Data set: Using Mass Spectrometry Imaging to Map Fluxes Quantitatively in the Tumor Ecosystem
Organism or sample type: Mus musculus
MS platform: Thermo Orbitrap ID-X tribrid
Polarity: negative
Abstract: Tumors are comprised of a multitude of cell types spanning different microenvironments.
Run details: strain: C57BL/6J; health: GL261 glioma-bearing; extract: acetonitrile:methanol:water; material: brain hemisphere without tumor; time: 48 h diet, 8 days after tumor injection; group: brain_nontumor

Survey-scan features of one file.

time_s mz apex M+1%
40 128.035 2.3e4 -
40 92.022 1.8e4 -
40 75.962 1.8e4 -
41 321.174 2.5e4 -
41 237.125 2.4e4 -
41 126.905 2.4e4 -
43 271.228 2.5e4 -
43 239.067 2.2e4 -
45 241.145 2.1e4 -
45 74.991 2.0e4 -
45 700.528 1.4e4 -
45 319.227 1.4e4 -
46 297.243 1.9e4 -
46 295.264 1.6e4 -
48 689.535 2.5e4 -
48 562.520 2.5e4 -
48 85.029 2.3e4 -
48 229.181 2.2e4 -
48 826.560 2.2e4 -
48 239.060 2.1e4 -
48 351.217 2.1e4 -
48 895.587 2.0e4 -
48 727.546 1.9e4 -
48 239.202 1.3e4 -
48 149.009 1.3e4 -
48 243.160 1.3e4 -
50 846.587 2.4e4 76
50 818.555 2.2e4 51
50 91.176 8.1e3 -
51 423.275 2.3e4 -
51 153.092 2.3e4 -
51 599.320 2.3e4 -
51 413.197 2.2e4 -
51 279.124 2.1e4 -
51 223.028 1.9e4 -
51 233.155 1.8e4 -
51 127.113 1.7e4 -
51 197.118 1.6e4 -
51 793.544 1.6e4 -
51 213.015 1.5e4 -
51 215.129 1.5e4 -
51 167.108 1.5e4 -
51 75.962 1.3e4 -
51 401.291 1.3e4 -
51 854.589 1.3e4 -
51 211.134 1.3e4 -
51 850.560 1.2e4 -
51 893.575 5.2e3 -
53 101.024 2.2e4 -
53 213.113 1.9e4 -
53 173.082 1.7e4 -
53 101.061 1.4e4 -
53 115.076 1.4e4 -
53 121.029 1.2e4 -
53 223.134 1.2e4 -
53 125.097 1.2e4 -
53 99.082 9.4e3 -
53 225.113 8.8e3 -
53 251.165 7.5e3 -
53 87.045 7.3e3 -
55 313.119 1.9e4 -
55 871.592 1.8e4 -
55 83.025 1.7e4 -
55 127.076 1.6e4 -
55 241.108 1.6e4 -
55 767.544 1.6e4 -
55 196.025 1.4e4 -
55 193.087 9.9e3 -
55 249.171 7.9e3 -
55 464.315 7.7e3 -
55 87.009 7.4e3 -
55 195.103 6.8e3 -
55 369.228 6.5e3 -
55 226.181 4.2e3 -
55 167.058 3.5e3 -
55 202.079 3.2e3 -
56 243.045 2.5e4 -
56 191.128 2.1e4 -
56 149.060 1.9e4 -
56 199.098 1.8e4 -
56 203.092 1.5e4 -
56 155.071 1.3e4 -
56 129.056 1.1e4 -
56 201.077 9.9e3 -
56 217.108 9.8e3 -
56 241.087 9.5e3 -
56 270.813 7.8e3 -
56 791.594 7.1e3 -
56 174.122 6.7e3 -
56 68.996 6.4e3 -
56 125.024 4.5e3 -
56 528.310 4.5e3 -
58 478.294 2.6e4 28
58 604.325 2.0e4 31
58 93.035 1.8e4 -
58 211.098 1.4e4 -
58 143.070 1.2e4 -
58 462.299 1.2e4 -
58 481.247 1.2e4 -
58 628.325 1.1e4 -
58 210.077 8.3e3 -
58 172.991 8.0e3 -
58 178.051 7.5e3 -
58 470.255 5.5e3 -
58 235.119 5.0e3 -
58 566.345 4.9e3 -
58 107.025 4.7e3 -
58 179.071 4.7e3 -
58 113.061 4.6e3 -
58 460.328 3.3e3 -
60 151.076 2.2e4 -
60 137.024 2.2e4 -
60 202.108 1.9e4 -
60 205.108 1.4e4 -
60 139.076 1.2e4 -
60 158.090 1.0e4 -
60 147.083 9.3e3 -
60 148.088 7.3e3 -
60 436.284 6.9e3 -
60 237.135 5.9e3 -
60 214.145 5.9e3 -
60 435.252 5.1e3 -
60 148.084 4.8e3 -
60 123.081 4.7e3 -
60 267.114 2.8e3 -
61 237.125 2.3e4 -
61 481.750 2.1e4 -
61 452.278 2.0e4 -
61 136.040 1.6e4 -
61 180.034 1.5e4 -
61 96.977 1.4e4 -
61 540.332 1.3e4 -
61 135.045 1.1e4 -
61 457.247 1.1e4 64
61 409.236 1.0e4 -
61 183.066 8.6e3 -
61 772.432 7.9e3 52
61 818.557 6.5e3 -
61 770.923 4.6e3 128
61 125.061 4.4e3 -
61 96.985 3.6e3 -
61 109.041 2.8e3 -
63 159.066 1.8e4 -
63 227.093 1.8e4 -
63 130.931 1.6e4 -
63 171.066 1.5e4 -
63 378.241 1.4e4 -
63 471.263 1.3e4 44
63 75.962 1.3e4 -
63 78.959 1.3e4 -
63 213.077 9.5e3 -
63 123.902 9.5e3 -
63 117.055 8.2e3 -
63 87.045 7.6e3 -
63 229.108 7.2e3 -
63 187.061 6.6e3 -
63 93.019 6.3e3 -
63 151.040 6.3e3 -
63 140.986 5.6e3 -
63 96.970 5.1e3 -
63 169.050 3.4e3 -
63 96.960 3.2e3 -
63 117.019 3.2e3 -
63 116.072 3.2e3 -
63 116.035 2.9e3 -
65 125.899 2.4e4 -
65 189.077 1.8e4 -
65 114.935 1.7e4 -
65 130.051 1.6e4 -
65 141.092 1.4e4 -
65 134.047 1.2e4 -
65 73.029 1.2e4 -
65 188.093 9.0e3 -
65 175.061 8.4e3 -
65 137.035 7.7e3 -
65 143.035 7.6e3 -
65 159.030 7.3e3 -
65 173.045 6.9e3 -
65 127.040 6.9e3 -
65 186.085 6.0e3 -
65 111.009 5.9e3 -
65 233.103 5.3e3 -
65 181.051 5.0e3 -
65 113.024 3.4e3 -
65 229.072 3.4e3 -
65 119.035 1.5e3 -
66 174.957 1.7e4 -
66 212.835 1.6e4 -
66 214.833 1.6e4 -
66 169.098 8.6e3 -
66 96.970 7.1e3 -
66 116.934 7.0e3 -
66 217.083 7.0e3 -
66 132.929 6.4e3 -
66 89.941 6.3e3 -
66 107.934 5.0e3 -
66 172.957 4.9e3 -
66 216.831 4.7e3 -
66 123.022 3.5e3 -
66 134.865 3.1e3 -
66 144.975 1.9e3 -
66 79.957 1.8e3 -
68 186.046 2.0e4 -
68 154.947 1.2e4 -
68 188.045 5.0e3 -
68 89.028 4.4e3 -
68 143.916 3.0e3 -
68 187.039 2.8e3 -
68 187.072 2.8e3 -
68 269.979 2.7e3 -
68 221.013 2.1e3 -
68 749.533 2.1e3 -
68 115.021 1.6e3 -
68 727.548 1.5e3 -
70 270.976 8.4e3 -
70 121.041 7.0e3 -
70 778.563 3.6e3 -
70 288.986 3.6e3 -
70 114.020 2.2e3 -
70 830.591 1.6e3 -
70 855.594 1.4e3 -
70 146.046 1.4e3 -
72 154.947 1.7e4 -
72 172.958 1.6e4 -
72 804.576 1.3e4 38
72 76.012 9.2e3 -
72 767.542 6.9e3 -
72 171.066 5.0e3 -
72 117.929 4.7e3 -
72 195.906 4.1e3 -
72 786.530 2.4e3 -
72 92.727 1.6e3 -
74 790.539 2.2e4 -
74 95.980 2.1e4 -
74 794.557 1.8e4 45
74 235.954 8.3e3 -
74 113.061 7.7e3 -
74 143.035 4.6e3 -
74 178.051 4.0e3 -
74 194.903 2.6e3 -
74 773.534 2.6e3 -
74 850.561 2.4e3 60
74 91.040 2.2e3 -
74 832.604 2.1e3 -
74 208.935 2.1e3 -
74 74.025 2.1e3 -
74 742.538 2.0e3 57
74 256.086 1.8e3 -
74 232.925 1.8e3 -
74 192.911 1.7e3 -
76 108.996 2.4e4 -
76 835.534 2.2e4 -
76 842.556 1.3e4 53
76 885.551 7.9e3 56
76 77.013 5.2e3 -
76 98.025 4.8e3 -
76 99.020 3.1e3 -
76 872.593 2.0e3 -
76 739.511 1.6e3 -
76 273.883 1.6e3 -
76 895.590 1.5e3 -
76 86.025 1.3e3 -
78 76.012 1.9e4 -
78 848.604 8.9e3 52
78 157.048 7.9e3 -
78 747.519 5.4e3 -
78 846.588 4.4e3 -
78 134.895 4.2e3 -
78 868.573 3.4e3 -
78 834.587 2.7e3 37
78 883.537 1.8e3 76
78 133.087 1.7e3 -
78 155.947 1.6e3 -
78 146.025 1.3e3 -
80 768.547 1.8e3 -
80 186.973 1.4e3 -
81 109.041 5.0e3 -
81 79.030 3.8e3 -
83 763.514 5.9e3 -
83 804.578 5.8e3 -
83 77.013 5.8e3 -
83 108.995 5.7e3 -
83 255.229 4.3e3 -
83 272.883 3.8e3 -
83 793.546 2.2e3 -
85 96.977 1.5e4 -
85 85.030 6.9e3 -
85 115.002 6.6e3 -
85 885.543 5.3e3 -
85 775.549 4.2e3 -
85 867.561 3.1e3 -
85 742.541 2.1e3 -
85 93.009 1.8e3 -
85 197.958 1.5e3 -
85 110.993 1.2e3 -
87 117.929 7.2e3 -
87 79.030 6.4e3 -
87 71.014 6.4e3 -
87 92.022 4.1e3 -
87 185.082 3.4e3 -
87 101.061 3.4e3 -
87 738.508 2.7e3 -
87 871.582 2.6e3 -
87 89.044 1.6e3 -
87 167.071 1.6e3 -
87 109.996 1.5e3 -
87 869.577 1.4e3 -
87 145.050 1.3e3 -
89 109.041 5.0e3 -
89 78.967 4.9e3 -
89 87.004 2.3e3 -
89 211.061 2.0e3 -
89 129.092 2.0e3 -
89 99.009 1.7e3 -
91 93.001 2.3e4 -
91 77.970 7.0e3 -
91 866.556 5.7e3 -
91 134.895 5.1e3 -
91 792.542 4.7e3 -
91 136.892 1.9e3 -
93 112.052 2.5e4 -
93 91.021 2.1e4 -
93 75.962 1.7e4 -
93 93.019 4.2e3 -
93 155.002 1.7e3 -
93 118.041 1.3e3 -
95 100.934 9.4e3 -
95 130.944 8.1e3 -
95 92.022 6.9e3 -
95 138.020 2.7e3 -
95 823.586 2.1e3 -
95 115.920 1.3e3 -
97 790.542 1.5e4 48
97 835.535 1.2e4 36
97 114.934 1.1e4 -
97 774.545 8.2e3 -
97 746.515 8.0e3 43
97 843.561 4.5e3 -
97 750.545 4.0e3 70
97 772.524 2.6e3 -
97 68.996 2.5e3 -
97 789.579 2.3e3 46
97 776.557 2.1e3 -
97 744.553 1.5e3 -
97 97.041 1.4e3 -
97 857.521 1.4e3 -
97 80.917 1.3e3 -
98 95.980 2.5e4 14
98 151.040 1.0e4 -
98 99.925 7.4e3 -
98 795.562 7.3e3 36
98 154.947 6.6e3 -
98 870.589 6.4e3 -
98 118.927 6.2e3 -
98 100.926 4.9e3 -
98 101.024 4.8e3 -
98 767.545 4.7e3 34
98 95.025 3.3e3 -
98 93.009 3.3e3 -
98 722.515 2.9e3 -
98 748.532 2.7e3 -
98 197.958 2.4e3 -
98 894.589 2.0e3 -
100 93.019 3.6e3 -
100 162.982 2.4e3 -
100 117.056 2.4e3 -
100 619.290 2.2e3 32
100 568.267 1.7e3 -
100 528.311 1.2e3 -
100 101.924 1.2e3 -
102 524.278 9.5e3 28
102 822.580 7.7e3 -
102 198.954 7.7e3 -
102 599.321 5.0e3 47
102 276.932 4.9e3 -
102 866.558 4.7e3 -
102 791.594 4.5e3 60
102 92.025 3.8e3 -
102 836.540 3.6e3 -
102 464.315 2.9e3 -
102 336.898 2.5e3 -
102 764.525 2.5e3 -
102 786.531 2.1e3 -
102 142.014 2.1e3 -
102 85.004 1.8e3 -
102 238.109 1.3e3 -
102 628.325 1.3e3 -
104 584.358 8.1e3 27
104 762.511 6.5e3 -
104 311.169 6.0e3 -
104 123.902 5.9e3 -
104 133.992 4.6e3 -
104 462.299 3.5e3 39
104 112.050 3.2e3 -
104 68.996 3.2e3 -
104 241.996 2.6e3 -
104 97.931 2.5e3 -
104 248.080 2.0e3 -
104 604.324 1.9e3 -
104 111.020 1.6e3 -
